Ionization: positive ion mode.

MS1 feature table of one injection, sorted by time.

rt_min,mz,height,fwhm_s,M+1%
11.28,412.200,5.0e1,6,-
11.28,100.509,2.5e1,15,-
11.28,287.628,2.2e1,10,-
11.29,634.204,3.6e1,4,-
11.30,632.196,5.9e1,12,-
11.30,1057.619,5.2e1,3,-
11.30,338.277,3.9e1,3,-
11.30,992.599,2.9e1,3,-
11.30,240.097,2.4e1,4,-
11.30,617.235,2.2e1,8,-
11.31,561.269,8.9e1,11,-
11.31,543.301,4.9e1,4,-
11.31,619.244,3.1e1,4,-
11.31,546.769,2.2e1,5,-
11.31,532.347,9.2e1,9,-
11.31,546.356,7.2e1,11,-
11.31,511.255,5.0e1,8,-
11.31,243.212,3.3e1,11,-
11.31,533.343,3.0e1,3,-
11.31,440.275,2.5e1,7,-
11.32,1052.624,7.7e1,5,-
11.32,471.222,2.9e1,5,-
11.32,515.316,2.6e1,3,-
11.32,524.759,2.0e1,4,-
11.33,560.376,8.7e1,11,51
11.33,581.283,5.4e1,10,-
11.33,568.234,4.7e1,5,-
11.33,571.238,2.5e1,5,-
11.33,279.230,2.3e1,3,-
11.34,355.280,5.2e1,9,-
11.34,696.417,3.2e1,3,-
11.34,732.296,2.0e1,5,-
11.35,263.235,4.1e1,8,-
11.35,569.239,3.6e1,9,-
11.35,262.221,2.2e1,10,-
11.37,633.193,6.9e1,4,-
11.37,637.197,5.1e1,6,-
11.37,562.272,2.6e1,3,-
11.37,568.229,3.6e1,5,-
11.37,100.507,2.6e1,32,-
11.38,482.320,5.8e1,8,30
11.38,366.371,2.1e1,4,-
11.39,775.427,3.1e1,13,-
11.40,547.365,2.9e1,3,-
11.41,696.408,2.4e1,6,-
11.42,488.243,7.6e1,3,-
11.42,1028.547,2.3e1,7,-
11.42,259.206,4.5e1,11,28
11.42,1026.513,2.9e1,3,-
11.42,338.274,2.6e1,9,-
11.43,505.253,8.2e1,11,-
11.43,561.179,4.5e1,2,-
11.43,702.372,3.8e1,10,-
11.43,992.615,3.7e1,3,-
11.43,558.162,3.1e1,6,-
11.43,1010.501,2.1e1,6,-
11.44,500.275,6.4e1,8,-
11.44,534.216,3.3e1,8,-
11.44,1065.431,2.4e1,5,-
11.45,528.246,3.6e1,4,-
11.45,559.167,3.2e1,7,-
11.46,955.574,4.1e1,7,-
11.46,1009.484,3.2e1,4,-
11.46,577.214,2.2e1,3,-
11.48,526.263,2.1e1,3,-
11.48,488.240,8.0e1,5,-
11.48,412.211,7.8e1,6,-
11.48,1011.515,4.6e1,10,67
11.48,775.422,2.9e1,9,-
11.49,452.242,9.7e1,6,31
11.49,1027.591,2.7e1,5,-
11.49,241.198,2.6e1,5,-
11.50,997.616,5.5e1,7,70
11.50,1024.574,3.6e1,5,-
11.50,287.627,2.6e1,9,-
11.50,548.290,2.4e1,7,-
11.50,229.043,2.3e1,7,-
11.51,184.987,2.2e1,5,-
11.51,141.957,2.1e1,4,-
11.52,480.292,9.4e1,5,-
11.52,558.169,2.8e1,5,-
11.52,309.209,2.3e1,7,-
11.52,413.206,2.3e1,13,-
11.53,412.203,5.1e1,8,-
11.53,530.252,4.0e1,13,-
11.53,1009.494,2.4e1,4,-
11.54,560.170,2.6e1,4,-
11.54,128.954,2.2e1,7,-
11.55,508.274,4.5e1,5,-
11.55,423.271,3.8e1,11,-
11.55,1043.555,3.3e1,5,-
11.55,1041.541,3.1e1,2,-
11.56,505.244,6.3e1,5,-
11.56,1075.502,5.2e1,4,51
11.56,1078.510,3.3e1,6,-
11.56,366.369,2.3e1,8,-
11.56,540.751,2.1e1,5,-
11.57,471.230,8.4e1,3,-
11.57,568.229,6.4e1,11,-
11.57,523.341,5.8e1,4,-
11.57,243.212,5.8e1,5,-
11.57,569.235,5.7e1,9,-
11.57,311.027,2.6e1,4,-
11.57,1073.490,2.3e1,4,-
11.58,515.320,5.8e1,9,-
11.58,405.260,4.6e1,5,-
11.58,1026.592,2.4e1,3,-
11.58,610.244,2.3e1,4,-
11.58,542.773,3.3e1,6,-
11.59,511.248,7.2e1,8,-
11.59,543.774,4.5e1,8,-
11.59,431.184,3.8e1,4,-
11.59,544.774,3.7e1,8,-
11.59,545.775,3.3e1,5,-
11.59,534.330,3.1e1,5,-
11.60,571.239,4.5e1,10,-
11.60,141.959,3.1e1,4,-
11.60,309.209,2.9e1,6,-
11.61,186.963,2.7e1,3,-
11.61,573.237,2.5e1,9,-
11.61,263.235,2.2e1,6,-
11.63,471.222,5.8e1,5,-
11.63,286.117,2.3e1,6,-
11.64,313.271,2.3e1,2,-
11.64,650.201,2.1e1,4,-
11.64,128.950,2.1e1,5,-
11.64,598.308,3.8e1,7,-
11.64,601.256,3.8e1,11,-
11.64,243.207,3.6e1,4,-
11.64,620.292,2.9e1,4,-
11.64,570.237,2.5e1,3,-
11.65,542.273,3.5e1,2,-
11.65,561.259,2.6e1,5,-
11.66,141.962,3.2e1,6,-
11.67,677.373,3.2e1,10,-
11.67,286.121,2.2e1,2,-
11.70,651.225,3.4e1,5,-
11.72,619.281,7.3e1,13,-
11.72,598.300,4.1e1,10,-
11.72,478.291,3.0e1,7,-
11.72,143.959,2.2e1,21,-
11.73,115.964,2.5e1,37,-
11.74,313.271,2.8e1,5,-
11.75,335.155,2.6e1,3,-
11.75,653.217,2.4e1,9,-
11.76,1102.807,3.9e1,7,-
11.76,520.346,3.7e1,7,-
11.76,186.968,3.2e1,5,-
11.76,1102.547,2.9e1,6,114
11.76,545.378,2.7e1,7,-
11.76,350.148,2.5e1,2,-
11.78,454.289,6.0e1,8,27
11.79,1103.550,3.8e1,8,101
11.79,1103.311,3.0e1,7,150
11.79,128.951,2.2e1,6,-
11.80,186.965,2.7e1,5,-
11.86,490.269,3.9e1,5,-
11.86,141.959,3.2e1,9,-
11.86,865.453,2.2e1,3,-
11.86,471.246,6.3e1,11,-
11.87,529.250,5.4e1,8,-
11.89,415.220,6.0e1,3,-
11.90,455.214,7.9e1,12,-
11.90,113.965,4.0e1,33,-
11.90,416.213,2.2e1,4,-
11.91,507.266,6.0e1,9,46
11.91,487.156,2.4e1,10,-
11.92,415.223,5.6e1,8,-
11.93,336.260,9.2e1,11,-
11.93,489.151,3.2e1,11,-
11.94,110.018,2.4e1,7,-
11.95,456.221,2.4e1,7,-
11.96,545.385,3.8e1,4,45
11.97,337.272,2.4e1,3,-
11.98,434.241,3.7e1,5,-
11.98,331.283,2.3e1,2,-
12.00,677.364,4.3e1,3,40
12.01,112.517,2.2e1,14,-
12.02,703.395,3.7e1,4,-
12.02,141.962,3.5e1,8,-
12.02,484.387,2.2e1,9,-
12.02,545.379,2.1e1,4,-
12.02,445.309,5.1e1,8,-
12.02,380.334,4.2e1,6,-
12.02,331.287,2.1e1,5,-
12.03,366.318,2.7e1,7,-
12.03,440.357,2.4e1,6,-
12.05,357.260,8.9e1,5,27
12.05,336.265,4.9e1,4,-
12.06,401.290,7.9e1,9,-
12.07,679.407,3.2e1,4,-
12.07,261.223,2.4e1,4,-
12.09,184.986,3.5e1,23,-
12.09,143.959,3.2e1,4,-
12.09,110.018,2.5e1,22,-
12.10,436.279,6.4e1,8,-
12.11,476.271,3.5e1,5,-
12.12,139.991,4.6e1,8,-
12.13,115.966,2.3e1,10,-
12.13,140.995,2.1e1,4,-
12.15,597.296,5.1e1,8,-
12.17,480.304,7.4e1,8,-
12.17,519.330,3.4e1,5,-
12.17,553.290,2.9e1,3,-
12.19,580.292,3.7e1,7,-
12.19,128.952,2.1e1,21,-
12.19,433.231,6.1e1,8,-
12.19,140.994,2.2e1,4,-
12.20,499.350,3.4e1,3,46
12.20,262.144,2.9e1,4,-
12.21,539.310,2.6e1,6,-
12.22,415.225,6.5e1,10,-
12.22,524.364,4.0e1,9,-
12.22,337.271,3.2e1,8,-
12.24,544.342,2.4e1,7,-
12.24,143.955,2.3e1,5,-
12.26,141.959,4.0e1,19,-
12.27,839.498,2.2e1,5,-
12.30,158.961,3.9e1,13,-
12.33,679.411,2.4e1,2,-
12.35,140.993,2.5e1,7,-
12.36,703.383,3.2e1,7,-
12.37,335.258,7.9e1,14,31
12.37,703.396,3.5e1,9,-
12.38,335.253,8.1e1,7,-
12.38,143.962,3.2e1,10,-
12.42,110.016,2.5e1,5,-
12.43,115.965,3.2e1,16,-
12.45,158.965,3.3e1,4,-
12.46,433.233,3.3e1,5,-
12.46,113.965,3.0e1,23,-
12.46,415.224,2.5e1,3,-
12.47,539.315,3.8e1,4,-
12.47,110.019,2.1e1,5,-
12.48,139.991,5.0e1,3,-
12.50,141.982,2.8e1,7,-
12.50,263.234,2.3e1,6,-
12.51,143.958,3.4e1,8,-
12.52,158.962,3.7e1,10,-
12.52,544.337,2.5e1,3,-
12.57,149.024,4.7e1,8,-
12.57,301.147,4.3e1,4,-
12.57,839.497,2.3e1,9,-
12.59,140.993,3.0e1,6,-
12.59,433.239,2.3e1,6,-
12.62,112.516,2.8e1,12,-
12.62,140.996,2.5e1,4,-
12.65,143.962,3.5e1,14,-
12.67,139.988,6.1e1,53,-
12.67,340.358,3.9e1,25,-
12.67,112.520,2.2e1,5,-
12.68,115.965,3.4e1,7,-
12.69,546.315,5.7e1,5,-
12.69,110.018,2.7e1,21,-
12.70,580.320,3.0e1,5,-
12.71,113.016,2.4e1,3,-
12.73,340.352,3.9e1,6,-
12.73,145.958,2.2e1,7,-
12.73,113.961,2.3e1,4,-
12.74,186.978,2.4e1,6,-
12.75,141.984,3.1e1,8,-
12.76,622.370,4.5e1,7,-
12.80,340.355,4.6e1,16,-
12.81,335.261,3.9e1,9,-
12.83,140.997,2.4e1,7,-
12.86,839.488,4.1e1,17,36
12.88,489.265,3.2e1,7,-
12.89,143.961,3.8e1,11,-
12.89,113.014,2.5e1,13,-
12.90,184.986,4.5e1,47,-
12.90,110.018,2.4e1,16,-
12.91,491.270,5.4e1,15,-
12.92,140.994,2.9e1,4,-
12.92,182.968,2.5e1,5,-
12.93,340.361,3.1e1,7,-
12.93,243.880,2.3e1,4,-
12.94,473.265,4.8e1,9,-
12.94,839.483,3.0e1,6,-
12.95,115.964,3.7e1,16,-
12.95,565.193,3.6e1,3,-
12.95,113.964,2.7e1,16,-
12.96,334.308,3.5e1,3,-
12.97,510.336,9.0e1,5,-
12.97,580.315,2.8e1,3,-
12.97,840.504,2.3e1,7,-
12.99,926.441,5.6e1,3,-
12.99,533.417,4.6e1,4,-
12.99,719.360,4.0e1,6,94
12.99,929.427,3.4e1,4,-
12.99,497.300,2.6e1,5,-
13.00,588.365,5.4e1,7,-
13.00,898.483,4.7e1,5,-
13.00,464.218,4.1e1,4,-
13.00,749.406,4.0e1,10,-
13.00,719.349,3.6e1,4,105
13.00,273.076,3.3e1,4,-
13.00,789.400,2.5e1,3,-
13.00,720.354,2.3e1,5,83
13.00,505.352,2.2e1,9,-
13.00,464.713,2.2e1,7,-
13.01,901.470,9.1e1,10,71
13.01,660.357,6.0e1,6,-
13.01,466.714,5.4e1,4,-
13.01,927.432,4.2e1,5,-
13.01,622.373,4.1e1,4,-
13.01,839.491,3.8e1,5,-
13.01,303.683,2.2e1,3,-
13.02,473.259,4.1e1,3,-
13.02,464.214,3.8e1,9,-
13.02,829.454,3.8e1,3,-
13.03,531.259,5.1e1,3,-
13.03,694.461,5.1e1,5,-
13.06,143.960,4.1e1,7,-
13.07,112.516,2.8e1,21,-
13.07,903.456,2.7e1,6,-
13.08,892.551,4.0e1,10,-
13.09,595.297,9.4e1,8,30
13.09,902.468,5.7e1,6,-
13.09,927.435,4.7e1,5,-
13.09,742.474,2.9e1,7,-
13.09,929.441,2.8e1,6,-
13.10,897.492,8.4e1,4,-
13.10,855.515,3.5e1,6,84
13.10,975.450,2.9e1,3,-
13.10,900.476,2.6e1,9,-
13.10,337.149,2.3e1,4,-
13.11,891.544,9.7e1,10,-
13.11,693.449,8.3e1,3,-
13.11,271.189,5.3e1,7,-
13.11,335.153,3.9e1,6,-
13.11,271.082,2.7e1,3,-
13.12,533.415,4.4e1,6,-
13.12,143.958,3.9e1,8,-
13.12,141.986,2.9e1,6,-
13.13,1307.768,4.1e1,5,65
13.14,891.529,6.8e1,3,-
13.15,682.338,5.6e1,6,72
13.16,279.196,3.0e1,5,-
13.17,263.237,7.9e1,4,-
13.17,458.233,4.0e1,4,-
13.17,140.996,2.4e1,11,-
13.17,488.161,2.2e1,8,-
13.18,925.409,2.9e1,3,-
13.19,493.168,5.1e1,10,-
13.20,263.236,9.0e1,11,-
13.20,891.478,2.7e1,4,-
13.21,489.164,3.0e1,6,-
13.22,339.278,3.5e1,11,-
13.23,593.094,2.4e1,7,-
13.23,264.238,2.1e1,5,-
13.23,492.168,3.7e1,5,-
13.23,182.969,2.7e1,4,-
13.24,458.238,4.6e1,6,-
13.24,110.017,2.1e1,15,-
13.25,245.224,2.6e1,5,-
13.26,591.094,3.2e1,10,-
13.26,158.965,2.1e1,10,-
13.27,115.963,2.9e1,8,-
13.29,418.244,4.5e1,7,-
13.29,141.982,2.5e1,5,-
13.29,489.161,2.5e1,4,-
13.29,113.964,2.3e1,30,-
13.31,870.496,2.1e1,3,-
13.31,488.164,2.1e1,5,-
13.33,184.987,4.7e1,9,-
13.34,354.269,3.0e1,7,-
13.34,261.223,2.8e1,3,-
13.35,335.255,2.5e1,10,-
13.36,457.233,9.1e1,6,-
13.36,839.488,4.3e1,26,-
13.39,182.963,3.1e1,7,-
13.40,145.956,2.3e1,27,-
13.42,840.504,2.6e1,5,-
13.43,491.280,4.0e1,4,-
13.45,186.979,2.5e1,4,-
13.45,271.089,2.4e1,3,-
13.45,112.517,2.5e1,6,-
13.46,506.257,7.4e1,4,-
13.46,491.269,5.9e1,4,-
13.46,511.228,3.5e1,3,-
13.46,300.978,2.6e1,5,-
13.47,918.524,2.6e1,3,-
13.48,270.594,2.3e1,5,-
13.49,115.965,2.1e1,13,-
13.51,987.522,6.5e1,5,-
13.51,536.189,3.4e1,5,-
13.51,1019.455,2.1e1,4,-
13.52,537.190,5.4e1,8,-
13.52,511.219,3.9e1,6,-
13.52,484.273,3.8e1,8,-
13.52,141.983,3.7e1,5,-
13.52,888.524,3.2e1,7,-
13.52,531.267,2.8e1,4,-
13.53,538.181,2.4e1,8,-
13.54,894.486,5.5e1,9,-
13.54,1023.446,3.5e1,17,-
13.54,291.607,3.0e1,8,-
13.54,973.432,2.9e1,5,-
13.54,376.320,2.2e1,4,-
13.54,579.191,2.1e1,12,-
